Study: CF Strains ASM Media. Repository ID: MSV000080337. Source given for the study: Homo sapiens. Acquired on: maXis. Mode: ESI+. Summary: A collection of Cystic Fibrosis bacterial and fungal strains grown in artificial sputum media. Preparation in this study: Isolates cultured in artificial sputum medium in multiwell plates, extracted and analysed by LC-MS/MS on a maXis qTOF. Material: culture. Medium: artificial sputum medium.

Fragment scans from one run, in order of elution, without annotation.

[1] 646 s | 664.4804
Ion m/z	I(rel)
216.1391	13
234.1501	10
260.1294	14
278.1409	14
324.1470	10
550.3724	12
552.3525	54
553.3552	19
662.4945	59
664.4805	100

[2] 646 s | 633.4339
Ion m/z	I(rel)
253.1048	8
264.2708	10
282.2799	12
521.3086	32
522.3145	19
523.3295	20
585.3991	8
631.3979	14
631.4869	10
633.4337	100

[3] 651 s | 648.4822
Ion m/z	I(rel)
190.1221	24
264.2710	32
286.1440	74
304.1561	26
322.1626	32
378.2294	100
379.2332	34
406.2209	45
490.3533	25
648.4855	25

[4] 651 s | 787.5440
Ion m/z	I(rel)
101.0590	7
164.0112	12
184.0743	100
185.0756	16
186.0792	9
649.5150	7
706.5466	8
727.5357	9
785.4899	9
787.5396	40

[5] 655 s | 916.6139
Ion m/z	I(rel)
184.0751	14
300.9873	11
360.1822	11
378.1995	19
379.1932	11
425.1828	16
504.2640	14
914.5933	40
914.6595	23
916.6140	100

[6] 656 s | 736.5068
Ion m/z	I(rel)
184.0747	49
185.0760	19
195.0983	24
237.0778	29
239.0939	49
622.3812	18
673.4706	21
733.4872	80
734.5051	66
736.5040	100

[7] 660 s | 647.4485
Ion m/z	I(rel)
211.0613	18
229.0724	19
245.1164	12
264.2715	11
286.1461	15
304.1540	15
322.1653	16
475.3054	13
587.4236	16
647.4489	100

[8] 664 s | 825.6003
Ion m/z	I(rel)
277.1052	20
283.1182	26
334.1651	95
350.1651	33
352.1763	100
464.3046	44
477.3186	21
645.4909	23
822.5535	24
825.5942	84

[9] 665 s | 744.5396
Ion m/z	I(rel)
184.0745	7
253.1106	6
308.1466	9
605.5558	12
606.5508	11
632.4100	10
633.4184	9
684.5105	13
742.5201	35
744.5399	100

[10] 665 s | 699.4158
Ion m/z	I(rel)
97.0674	6
119.0863	4
125.0065	4
184.0756	35
200.1260	5
206.0493	4
285.1647	4
429.0861	6
679.4208	6
699.4143	100

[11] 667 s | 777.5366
Ion m/z	I(rel)
80.9508	32
157.1252	49
175.1327	49
247.2140	33
301.2013	31
505.3018	49
721.4807	96
722.4815	69
774.5154	34
775.5367	100

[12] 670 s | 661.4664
Ion m/z	I(rel)
249.1808	9
295.1879	9
313.2162	8
477.3221	17
478.3297	13
523.4507	8
552.3660	9
601.4396	8
658.6454	9
661.4658	100

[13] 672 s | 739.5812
Ion m/z	I(rel)
164.0113	11
262.1494	14
269.1044	13
280.1563	8
290.1404	13
291.1469	10
308.1528	100
309.1551	15
326.1596	11
597.4938	9

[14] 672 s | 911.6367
Ion m/z	I(rel)
184.0756	17
195.1382	18
313.2006	19
377.1888	18
416.2288	18
462.2757	20
477.3121	18
909.5811	18
909.5993	19
911.6318	100

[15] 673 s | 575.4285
Ion m/z	I(rel)
173.1678	16
233.1544	28
265.2715	40
270.1805	21
500.4456	15
515.4030	25
542.4155	14
573.3698	18
573.4169	27
575.4258	100

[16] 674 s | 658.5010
Ion m/z	I(rel)
433.2323	24
449.3049	19
477.3183	42
478.3277	32
544.3649	22
549.3318	20
588.5330	19
655.5015	25
656.4813	100
658.5012	51

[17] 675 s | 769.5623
Ion m/z	I(rel)
123.1176	16
184.0742	19
296.1917	28
308.1496	27
339.2896	16
341.3033	35
477.3440	19
627.5359	100
628.5336	54
642.5106	20

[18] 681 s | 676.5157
Ion m/z	I(rel)
56.0280	45
80.0625	56
153.0584	58
198.0224	49
292.2997	47
474.3971	46
563.4155	45
674.5027	65
674.6592	73
676.5097	100

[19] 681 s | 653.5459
Ion m/z	I(rel)
192.1390	28
225.0781	29
262.1083	65
264.1238	100
265.1239	21
280.1218	29
282.1362	36
432.2383	27
544.3625	77
545.3672	25

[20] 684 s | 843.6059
Ion m/z	I(rel)
208.1144	13
229.1355	15
346.1791	18
761.6063	11
762.6121	13
780.5560	14
783.5827	23
784.5879	12
840.4725	14
843.6039	100

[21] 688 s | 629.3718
Ion m/z	I(rel)
104.0707	7
113.1002	9
115.0982	7
235.1136	8
250.2547	9
351.2977	12
353.2922	9
626.5596	11
627.6680	7
629.3729	100

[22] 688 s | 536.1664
Ion m/z	I(rel)
221.0889	21
254.2453	23
264.2713	19
281.0561	40
281.2950	21
282.2801	100
283.2864	25
299.0651	21
299.3037	44
344.9789	34

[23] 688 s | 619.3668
Ion m/z	I(rel)
262.2488	23
316.0096	21
334.9429	21
360.3269	22
394.0014	23
416.9510	20
475.9998	37
540.0021	30
617.4631	24
619.3636	100

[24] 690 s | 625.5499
Ion m/z	I(rel)
115.0902	52
116.0715	40
133.1008	36
439.2018	39
495.2650	58
496.2694	49
551.3265	79
552.3300	39
622.0278	100
623.0342	62

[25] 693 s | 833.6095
Ion m/z	I(rel)
95.0851	21
143.0621	24
286.0969	30
597.4952	26
651.5120	20
655.6028	22
769.5044	21
829.5580	37
831.5936	45
833.6041	100

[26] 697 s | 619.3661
Ion m/z	I(rel)
115.0746	38
163.1108	31
262.2546	36
264.2689	87
290.9533	31
477.9864	47
478.9703	38
540.0096	74
540.9969	33
619.3735	100

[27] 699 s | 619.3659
Ion m/z	I(rel)
245.9431	43
289.9465	46
292.9322	60
331.9500	44
393.9740	56
457.9909	58
477.9873	100
540.0066	87
558.0200	77
558.0909	48

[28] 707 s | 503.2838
Ion m/z	I(rel)
95.0888	14
116.0513	12
183.0675	10
252.2522	17
284.2718	15
353.2714	13
457.2791	23
457.3122	15
459.3251	11
503.2827	100

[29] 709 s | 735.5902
Ion m/z	I(rel)
279.1256	21
280.1406	21
391.2614	100
392.2685	46
409.2697	29
521.3962	84
539.4075	21
623.4683	21
651.5244	27
735.6010	32

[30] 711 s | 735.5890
Ion m/z	I(rel)
184.0738	18
280.1473	18
391.2613	100
392.2644	24
409.2751	36
521.3973	41
522.3936	24
651.5266	25
652.5485	23
735.5905	33

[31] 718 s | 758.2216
Ion m/z	I(rel)
149.0478	13
184.0753	100
225.0449	14
239.0937	16
281.0515	11
299.0651	28
355.0718	13
359.0288	17
429.0910	13
503.1060	14

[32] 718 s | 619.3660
Ion m/z	I(rel)
108.0585	26
121.0639	26
330.9529	28
338.3530	31
476.0014	34
516.3334	39
573.3541	49
603.3411	28
617.5051	39
619.3704	100

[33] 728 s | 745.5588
Ion m/z	I(rel)
111.1094	17
111.1262	18
137.1311	16
184.0758	21
195.0081	16
239.0596	18
241.0757	21
605.5590	24
606.5512	22
745.5588	100

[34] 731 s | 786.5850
Ion m/z	I(rel)
80.0180	13
184.0738	63
421.2649	15
649.5147	20
658.6343	13
672.4453	18
672.4959	16
782.5616	16
784.5666	48
786.5881	100

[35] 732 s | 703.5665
Ion m/z	I(rel)
184.0747	100
254.8734	15
261.9834	17
288.1920	16
298.9765	16
321.2363	15
495.2560	17
563.5004	17
700.6595	16
701.4252	30

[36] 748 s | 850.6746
Ion m/z	I(rel)
87.0433	11
146.9880	10
159.1372	10
264.2052	9
409.2028	12
695.9306	9
846.6139	11
847.6399	13
848.6422	14
850.6758	100

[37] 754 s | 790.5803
Ion m/z	I(rel)
165.1663	18
210.1065	18
528.3594	17
649.5204	18
677.4160	21
786.5706	16
787.5930	30
787.6855	17
788.5885	21
790.5793	100

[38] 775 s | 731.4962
Ion m/z	I(rel)
145.0882	3
445.8204	4
464.9679	3
561.5031	3
683.5540	4
685.4330	11
686.4445	100
687.4443	95
688.4468	37
729.6191	4

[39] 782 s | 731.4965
Ion m/z	I(rel)
292.2712	5
607.3968	5
617.5195	10
661.6041	5
685.1596	4
685.4336	14
686.4420	100
687.4435	73
688.4454	20
689.4492	5

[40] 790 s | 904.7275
Ion m/z	I(rel)
242.2863	100
243.2892	27
247.1647	15
286.9901	10
551.3331	14
607.3934	12
608.3904	14
663.4568	14
664.4633	15
780.5685	11

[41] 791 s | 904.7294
Ion m/z	I(rel)
226.9533	19
242.2861	100
243.2962	15
246.2367	15
247.1693	42
325.2777	25
627.5245	16
663.4533	35
664.4589	31
904.7301	15

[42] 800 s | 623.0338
Ion m/z	I(rel)
115.0876	39
351.3012	20
369.3130	36
393.9722	17
455.9874	21
477.9916	41
512.8080	18
540.0047	74
558.0201	34
623.0307	100

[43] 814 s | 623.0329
Ion m/z	I(rel)
353.9596	15
393.9737	16
413.9806	16
415.9799	18
455.9915	18
477.9909	40
479.9809	15
540.0106	86
558.0192	29
623.0316	100
